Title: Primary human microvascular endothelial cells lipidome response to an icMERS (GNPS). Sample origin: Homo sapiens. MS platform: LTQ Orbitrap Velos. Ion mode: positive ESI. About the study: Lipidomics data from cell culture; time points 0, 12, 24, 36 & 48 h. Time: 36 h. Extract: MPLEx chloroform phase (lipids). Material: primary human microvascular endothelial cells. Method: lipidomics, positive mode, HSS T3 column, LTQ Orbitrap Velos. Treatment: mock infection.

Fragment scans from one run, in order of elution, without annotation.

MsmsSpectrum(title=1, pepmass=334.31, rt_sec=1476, mzs=np.array([316.299, 306.269, 246.271, 232.184, 222.195, 218.188, 208.123, 194.200, 180.195, 168.198, 166.182, 141.121, 123.111]), intensities=np.array([999, 43, 51, 48, 71, 58, 352, 223, 115, 45, 44, 116, 48]))

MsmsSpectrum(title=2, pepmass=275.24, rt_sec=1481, mzs=np.array([257.235, 219.225, 205.239, 201.221, 193.193, 191.179, 179.123, 177.198, 175.211, 165.211, 151.107, 149.183, 137.092, 123.141]), intensities=np.array([999, 189, 106, 179, 61, 525, 135, 107, 61, 234, 98, 232, 80, 522]))

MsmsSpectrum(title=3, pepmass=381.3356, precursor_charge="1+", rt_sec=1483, mzs=np.array([364.400, 363.333, 345.310, 335.340, 325.165, 269.149]), intensities=np.array([49, 999, 67, 361, 120, 121]))

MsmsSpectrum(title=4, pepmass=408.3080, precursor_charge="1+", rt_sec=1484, mzs=np.array([391.350, 390.389, 389.428, 363.257, 362.347, 266.131, 250.186, 249.207, 222.212, 221.169]), intensities=np.array([999, 340, 99, 107, 174, 228, 296, 87, 62, 255]))

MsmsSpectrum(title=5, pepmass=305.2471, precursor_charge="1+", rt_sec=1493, mzs=np.array([305.247, 287.238, 203.143, 189.128, 179.107, 177.128, 175.112, 165.091, 161.096, 151.076, 149.096, 147.081, 135.081, 109.101]), intensities=np.array([999, 39, 77, 45, 45, 40, 464, 223, 53, 313, 102, 46, 275, 48]))

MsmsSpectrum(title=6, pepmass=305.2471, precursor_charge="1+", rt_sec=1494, mzs=np.array([287.220, 231.185, 217.243, 203.209, 179.203, 177.138, 175.135, 165.106, 163.182, 151.084, 149.116, 135.095, 109.080, 83.110]), intensities=np.array([698, 93, 86, 138, 57, 179, 999, 316, 95, 281, 250, 320, 59, 139]))

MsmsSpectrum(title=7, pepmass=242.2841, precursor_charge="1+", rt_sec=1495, mzs=np.array([234.260, 227.252, 225.189, 224.206, 207.260, 206.184, 196.250, 189.195, 157.178, 136.038, 121.116, 101.096, 85.087, 57.076]), intensities=np.array([82, 65, 649, 798, 106, 286, 270, 68, 77, 64, 62, 352, 999, 588]))

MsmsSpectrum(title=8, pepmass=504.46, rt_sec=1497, mzs=np.array([486.409, 459.336, 392.330, 391.351, 390.363, 365.301, 364.342, 363.370, 141.102, 140.098]), intensities=np.array([47, 76, 380, 999, 365, 125, 383, 145, 43, 74]))

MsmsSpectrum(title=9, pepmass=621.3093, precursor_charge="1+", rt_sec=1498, mzs=np.array([612.240, 603.554, 566.297, 565.287]), intensities=np.array([66, 45, 182, 999]))

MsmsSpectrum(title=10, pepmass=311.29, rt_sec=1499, mzs=np.array([293.289, 275.296, 255.221, 235.250, 191.176, 179.188, 167.150, 151.172, 149.143, 123.112, 111.131, 109.104, 97.091, 95.127]), intensities=np.array([999, 469, 71, 67, 230, 72, 97, 121, 164, 121, 81, 125, 118, 84]))

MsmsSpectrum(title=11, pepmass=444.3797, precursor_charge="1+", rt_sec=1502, mzs=np.array([427.384, 426.432, 409.394, 399.338, 394.006, 389.176, 388.190, 318.350, 293.299, 286.291, 237.236, 223.204, 221.168, 188.130]), intensities=np.array([999, 766, 231, 124, 115, 72, 462, 139, 58, 70, 72, 73, 225, 135]))

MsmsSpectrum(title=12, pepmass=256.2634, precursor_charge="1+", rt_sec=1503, mzs=np.array([239.279, 238.272, 221.238, 220.196, 200.252, 196.214, 185.100, 137.088]), intensities=np.array([999, 374, 699, 132, 64, 165, 47, 55]))

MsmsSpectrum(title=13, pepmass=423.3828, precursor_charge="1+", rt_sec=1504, mzs=np.array([405.373, 387.363, 191.180, 165.164, 163.149, 151.149, 149.133, 137.133, 123.117, 111.117, 111.080, 109.101, 97.101, 95.085]), intensities=np.array([999, 179, 132, 103, 156, 342, 124, 188, 359, 177, 115, 518, 155, 212]))

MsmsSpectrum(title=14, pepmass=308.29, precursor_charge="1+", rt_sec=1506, mzs=np.array([291.346, 290.333, 280.296, 273.340, 252.226, 238.198, 234.253, 220.240, 208.227, 206.223, 164.188, 149.166, 138.176, 69.072]), intensities=np.array([483, 999, 66, 238, 60, 66, 128, 121, 108, 161, 70, 58, 87, 66]))

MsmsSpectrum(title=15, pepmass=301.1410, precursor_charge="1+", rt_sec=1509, mzs=np.array([284.279, 283.262, 257.082, 245.194, 241.253, 231.216, 227.216, 217.234, 189.139, 175.135, 152.821, 151.142, 149.181, 135.156]), intensities=np.array([350, 999, 264, 399, 103, 190, 153, 264, 220, 97, 66, 95, 144, 138]))

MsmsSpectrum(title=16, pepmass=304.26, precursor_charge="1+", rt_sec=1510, mzs=np.array([287.140, 286.327, 272.286, 248.271, 247.312, 220.271, 206.201, 191.224, 190.151, 177.211, 151.154, 111.130, 108.116, 107.111]), intensities=np.array([768, 999, 72, 94, 76, 170, 97, 79, 81, 93, 85, 107, 83, 152]))

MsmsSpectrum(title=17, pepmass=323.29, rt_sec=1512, mzs=np.array([305.302, 287.262, 277.284, 267.272, 253.221, 249.248, 239.193, 225.179, 211.176, 197.168, 183.171, 179.209, 165.189, 137.169]), intensities=np.array([999, 150, 279, 111, 122, 126, 173, 141, 106, 120, 87, 103, 99, 90]))

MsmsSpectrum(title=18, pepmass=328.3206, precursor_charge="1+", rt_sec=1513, mzs=np.array([328.322, 310.347, 310.311, 298.310, 286.312, 282.316, 268.300, 267.269, 254.286, 244.175, 111.117, 109.101, 97.101, 95.085]), intensities=np.array([999, 110, 411, 95, 96, 389, 345, 318, 44, 31, 40, 40, 70, 81]))

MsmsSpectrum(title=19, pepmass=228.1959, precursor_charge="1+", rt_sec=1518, mzs=np.array([228.196, 211.170, 210.186, 193.159, 175.148, 151.148, 149.133, 147.117, 137.096, 133.101, 119.086, 109.101, 97.101, 95.085]), intensities=np.array([539, 292, 640, 637, 999, 145, 89, 118, 111, 188, 133, 517, 197, 568]))

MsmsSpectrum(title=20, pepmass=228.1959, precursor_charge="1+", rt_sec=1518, mzs=np.array([211.156, 210.233, 193.164, 175.109]), intensities=np.array([999, 159, 900, 375]))

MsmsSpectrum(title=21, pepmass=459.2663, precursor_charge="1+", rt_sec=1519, mzs=np.array([403.204, 347.141, 291.079]), intensities=np.array([999, 795, 274]))

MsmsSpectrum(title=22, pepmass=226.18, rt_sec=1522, mzs=np.array([226.181, 209.154, 208.170, 198.185, 191.143, 181.159, 180.175, 180.138, 173.133, 163.148, 149.133, 131.086, 107.085, 95.085]), intensities=np.array([999, 221, 205, 52, 106, 44, 97, 30, 297, 139, 41, 37, 73, 69]))

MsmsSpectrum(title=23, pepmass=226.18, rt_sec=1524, mzs=np.array([209.188, 208.184, 191.176, 173.153]), intensities=np.array([618, 999, 331, 424]))

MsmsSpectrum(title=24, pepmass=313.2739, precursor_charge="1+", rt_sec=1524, mzs=np.array([313.275, 257.248, 254.284, 239.238, 221.226, 151.148, 137.133, 125.133, 123.117, 111.117, 109.101, 103.075, 97.101, 95.085]), intensities=np.array([999, 112, 6, 41, 8, 9, 17, 7, 38, 14, 68, 13, 32, 87]))

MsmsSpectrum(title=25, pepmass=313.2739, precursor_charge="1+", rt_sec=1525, mzs=np.array([295.293, 281.346, 268.320, 267.301, 257.264, 239.253, 221.217, 165.212, 137.175, 125.124, 123.138, 95.086, 83.105, 81.117]), intensities=np.array([711, 161, 194, 121, 999, 740, 132, 122, 166, 130, 238, 316, 276, 299]))

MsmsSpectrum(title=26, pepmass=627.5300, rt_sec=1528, mzs=np.array([610.332, 609.557, 341.305, 339.283, 269.254, 242.286]), intensities=np.array([417, 128, 999, 70, 53, 225]))

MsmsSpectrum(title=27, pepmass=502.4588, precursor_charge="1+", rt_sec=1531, mzs=np.array([390.367, 389.413, 363.400, 140.099]), intensities=np.array([999, 94, 484, 83]))

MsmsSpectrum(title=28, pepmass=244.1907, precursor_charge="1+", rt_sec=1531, mzs=np.array([244.191, 227.165, 198.186, 181.159, 163.148, 125.096, 123.117, 121.101, 111.117, 111.081, 107.085, 97.101, 97.065, 95.085]), intensities=np.array([86, 334, 130, 979, 999, 60, 40, 172, 61, 77, 104, 240, 44, 88]))

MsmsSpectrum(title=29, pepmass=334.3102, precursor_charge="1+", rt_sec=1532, mzs=np.array([334.310, 316.300, 306.316, 208.170, 194.191, 194.154, 180.175, 166.159, 155.143, 141.128, 127.112, 123.117, 109.101, 95.085]), intensities=np.array([999, 131, 172, 88, 107, 67, 321, 194, 76, 132, 115, 92, 118, 118]))

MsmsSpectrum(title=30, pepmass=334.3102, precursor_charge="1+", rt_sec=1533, mzs=np.array([317.303, 316.340, 306.365, 246.241, 234.237, 218.171, 208.200, 204.259, 194.144, 180.210, 166.125, 141.124, 127.151, 123.090]), intensities=np.array([109, 999, 90, 61, 50, 49, 343, 54, 412, 268, 65, 121, 89, 49]))
